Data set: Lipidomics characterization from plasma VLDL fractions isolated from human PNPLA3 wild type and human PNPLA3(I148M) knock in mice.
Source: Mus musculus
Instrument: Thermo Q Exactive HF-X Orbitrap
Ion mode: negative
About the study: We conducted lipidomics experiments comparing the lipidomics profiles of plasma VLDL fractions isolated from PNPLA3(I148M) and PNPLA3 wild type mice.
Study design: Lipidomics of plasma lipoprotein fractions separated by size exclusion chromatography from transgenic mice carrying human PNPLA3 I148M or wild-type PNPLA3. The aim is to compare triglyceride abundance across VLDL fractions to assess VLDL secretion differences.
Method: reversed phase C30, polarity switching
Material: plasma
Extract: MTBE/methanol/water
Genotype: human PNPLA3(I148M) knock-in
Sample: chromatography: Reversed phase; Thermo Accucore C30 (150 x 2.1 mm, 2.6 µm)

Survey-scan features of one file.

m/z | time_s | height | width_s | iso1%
231.0481 | 426 | 5.3e4 | 13 | -
249.9636 | 426 | 1.3e5 | 14 | -
632.8835 | 426 | 8.9e4 | 66 | -
244.1139 | 426 | 6.2e4 | 37 | -
248.7300 | 427 | 1.1e5 | 89 | -
506.8722 | 427 | 8.4e4 | 46 | -
548.9482 | 427 | 5.9e4 | 12 | -
519.9194 | 428 | 5.4e4 | 5 | -
508.8693 | 428 | 5.3e4 | 26 | -
267.0679 | 430 | 6.0e4 | 19 | -
378.9321 | 430 | 4.2e4 | 8 | -
582.9092 | 431 | 1.4e5 | 83 | -
690.7844 | 431 | 9.8e4 | 43 | -
467.9483 | 431 | 5.8e4 | 43 | -
534.8662 | 432 | 6.6e4 | 11 | -
250.1601 | 433 | 9.1e4 | 65 | -
256.9555 | 433 | 8.6e4 | 25 | -
301.5258 | 433 | 6.3e4 | 28 | -
212.9648 | 433 | 6.2e4 | 33 | -
249.9639 | 434 | 9.6e4 | 10 | -
666.8458 | 434 | 8.5e4 | 47 | -
393.9435 | 434 | 7.0e4 | 5 | -
572.8220 | 434 | 4.8e4 | 9 | -
550.8802 | 435 | 2.0e5 | 86 | -
249.1194 | 435 | 9.5e4 | 50 | -
838.9486 | 435 | 6.9e4 | 26 | -
384.9484 | 435 | 6.1e4 | 8 | -
244.1138 | 435 | 6.1e4 | 8 | -
494.8528 | 436 | 8.1e4 | 55 | -
490.8590 | 436 | 7.2e4 | 25 | -
589.9033 | 436 | 6.9e4 | 11 | -
532.9314 | 436 | 5.8e4 | 8 | -
500.9065 | 437 | 1.4e5 | 65 | -
650.8323 | 437 | 6.5e4 | 6 | -
582.8833 | 437 | 6.3e4 | 17 | -
343.1244 | 437 | 5.5e4 | 8 | -
224.8826 | 438 | 1.3e5 | 53 | -
571.8935 | 438 | 9.0e4 | 16 | -
229.0504 | 438 | 8.1e4 | 8 | -
522.9102 | 438 | 7.3e4 | 13 | -
